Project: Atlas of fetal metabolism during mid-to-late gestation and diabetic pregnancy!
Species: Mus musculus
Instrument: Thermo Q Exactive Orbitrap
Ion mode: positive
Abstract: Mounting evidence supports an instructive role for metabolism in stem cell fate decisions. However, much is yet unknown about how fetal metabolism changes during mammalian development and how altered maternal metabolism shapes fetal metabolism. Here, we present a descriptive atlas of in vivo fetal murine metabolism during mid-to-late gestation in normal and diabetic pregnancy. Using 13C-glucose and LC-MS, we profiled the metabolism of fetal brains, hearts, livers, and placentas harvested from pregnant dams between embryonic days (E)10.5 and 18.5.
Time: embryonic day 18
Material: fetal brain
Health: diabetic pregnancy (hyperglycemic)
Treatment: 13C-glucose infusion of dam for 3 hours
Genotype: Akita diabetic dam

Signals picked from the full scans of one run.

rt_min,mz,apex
17.12,798.5927,1.5e4
17.12,842.6134,1.4e4
17.12,416.7408,1.4e4
17.12,245.9785,1.4e4
17.12,962.5476,1.3e4
17.12,178.8093,1.3e4
17.12,176.8434,1.3e4
17.12,725.6841,1.3e4
17.12,498.7254,1.2e4
17.12,776.6096,1.2e4
17.12,249.9463,1.2e4
17.12,157.9794,1.2e4
17.12,578.6970,1.2e4
17.12,882.5732,1.2e4
17.12,691.6804,1.1e4
17.12,332.1612,1.1e4
17.12,702.6710,1.0e4
17.12,840.6088,9.6e3
17.12,260.8983,9.4e3
17.12,698.6355,9.0e3
17.12,139.9778,8.9e3
17.12,876.5669,8.8e3
17.12,279.0925,8.3e3
17.18,160.8475,3.9e4
17.18,734.6712,1.5e4
17.18,653.6932,1.1e4
17.18,784.6489,8.7e3
17.18,591.7248,8.5e3
17.18,800.5905,7.8e3
17.18,898.5477,6.7e3
17.24,782.6175,1.5e4
17.24,775.6616,8.9e3
17.24,250.0370,8.4e3
17.24,795.6395,6.7e3
17.30,684.6930,1.0e4
17.30,630.7319,7.0e3
17.35,675.7058,8.2e3
17.35,695.6843,6.6e3
17.35,142.0054,6.0e3
17.35,236.0731,5.9e3
17.47,253.1794,5.4e3
17.47,200.1642,5.1e3
17.53,118.1203,8.0e3
17.53,113.0711,4.7e3
17.64,128.0706,6.0e3
17.70,336.8097,1.9e4
17.70,372.7771,1.6e4
17.70,536.6682,9.7e3
17.70,144.1382,4.5e3
17.70,174.9173,4.3e3
17.76,332.7880,1.5e4
17.76,418.7551,1.1e4
17.76,252.8406,8.5e3
17.76,402.7812,7.3e3
17.76,456.7212,6.5e3
17.76,522.6915,6.1e3
17.76,280.8437,5.6e3
17.76,228.8850,5.5e3
17.76,147.1683,5.1e3
17.82,234.8649,3.2e4
17.82,254.8644,2.6e4
17.82,290.8315,2.1e4
17.82,320.8360,1.4e4
17.82,438.7492,1.3e4
17.82,332.8410,1.2e4
17.82,454.7238,1.2e4
17.82,520.6931,1.0e4
17.82,292.8296,1.0e4
17.82,374.7749,9.4e3
17.82,235.9028,8.7e3
17.82,440.7462,7.3e3
17.82,198.8983,6.9e3
17.82,376.8017,6.7e3
17.82,235.1169,5.7e3
17.82,167.1065,5.6e3
17.82,387.9625,5.4e3
17.82,642.6321,4.7e3
17.87,250.8429,3.4e4
17.87,172.9192,2.8e4
17.87,274.8577,2.2e4
17.87,356.8029,1.9e4
17.87,316.8145,1.7e4
17.87,250.8964,1.1e4
17.87,212.0734,9.5e3
17.87,212.8516,9.4e3
17.87,504.7194,7.5e3
17.87,351.1306,7.3e3
17.87,256.8623,5.8e3
17.93,152.9200,4.1e4
17.93,194.8767,3.7e4
17.93,238.8906,1.9e4
17.93,422.7748,1.2e4
17.93,410.8185,8.6e3
17.93,276.8556,8.1e3
17.93,358.8009,7.7e3
17.93,294.8855,6.9e3
17.93,282.8801,6.5e3
17.93,212.9115,5.8e3
17.93,118.0820,4.0e3
17.99,218.8913,4.3e4
17.99,234.8694,3.2e4
17.99,196.8782,1.2e4
17.99,235.9564,1.1e4
17.99,174.8957,1.0e4
17.99,372.8626,7.4e3
17.99,316.8673,6.7e3
17.99,244.9246,6.6e3
17.99,328.8733,6.1e3
17.99,371.9884,6.1e3
17.99,260.8819,5.9e3
17.99,342.8265,5.6e3
18.05,212.0119,5.2e4
18.05,142.0264,3.3e4
18.05,156.9453,2.1e4
18.05,258.8838,1.8e4
18.05,272.0324,1.6e4
18.05,300.8408,1.5e4
18.05,234.9223,1.2e4
18.05,222.9167,1.1e4
18.05,394.8452,1.0e4
18.05,200.9349,8.3e3
18.05,212.9406,7.9e3
18.05,406.8004,6.2e3
18.05,278.9116,6.0e3
18.05,350.8470,5.8e3
18.05,138.9809,4.3e3
18.11,209.0686,6.5e4
18.11,184.9198,5.1e4
18.11,202.9177,3.9e4
18.11,178.9028,3.1e4
18.11,136.9461,3.1e4
18.11,211.9568,1.2e4
18.11,158.9218,1.1e4
18.11,356.8890,1.1e4
18.11,290.9174,8.5e3
18.11,218.0420,8.3e3
18.11,454.8118,6.6e3
18.11,138.9438,6.5e3
18.11,228.0063,5.4e3
18.11,138.0661,4.5e3
18.11,313.9331,4.5e3
18.11,228.9096,4.3e3
18.11,274.9017,4.2e3
18.17,218.8953,3.0e4
18.17,289.9334,1.8e4
18.17,242.9099,1.6e4
18.17,219.9291,1.5e4
18.17,284.8666,1.2e4
18.17,312.8993,1.1e4
18.17,250.8910,1.1e4
18.17,180.9039,9.6e3
18.17,312.8910,7.0e3
18.17,367.9105,6.7e3
18.17,152.9235,5.6e3
18.17,400.8806,5.6e3
18.17,198.0071,5.0e3
18.17,188.0917,5.0e3
18.17,99.0556,4.3e3
18.17,117.0912,4.1e3
18.23,434.8672,8.9e3
18.23,390.8763,8.4e3
18.23,308.8812,7.3e3
18.23,276.8857,5.4e3
18.29,212.0809,1.3e4
18.29,438.8381,7.4e3
18.29,378.8727,7.0e3
18.29,156.9805,4.3e3
18.29,370.2328,3.9e3
18.35,198.1232,4.9e3
18.41,212.0598,4.4e4
18.41,206.9434,6.5e3
18.41,220.1772,3.9e3
18.47,142.9479,1.8e4
18.47,212.0804,1.4e4
18.47,212.1381,1.2e4
18.47,161.9985,5.0e3
18.47,274.9355,4.7e3
18.47,250.9328,4.7e3
18.47,186.0451,4.6e3
18.47,184.1331,4.3e3
18.53,168.9458,3.6e4
18.53,164.9298,1.0e4
18.53,198.1121,4.6e3
18.53,138.0704,4.4e3
18.59,128.9535,7.7e4
18.59,228.9504,8.9e3
18.59,234.9174,7.4e3
18.59,101.0713,4.7e3
18.59,171.0532,4.3e3
18.59,104.0428,4.2e3
18.59,248.1696,3.8e3
18.64,226.9360,1.7e4
18.64,212.0533,1.5e4
18.64,268.8928,1.1e4
18.64,362.8969,7.7e3
18.64,342.1691,4.2e3
18.64,288.1949,3.6e3
18.71,212.1752,5.2e4
18.71,218.9482,1.6e4
18.71,406.8866,7.1e3
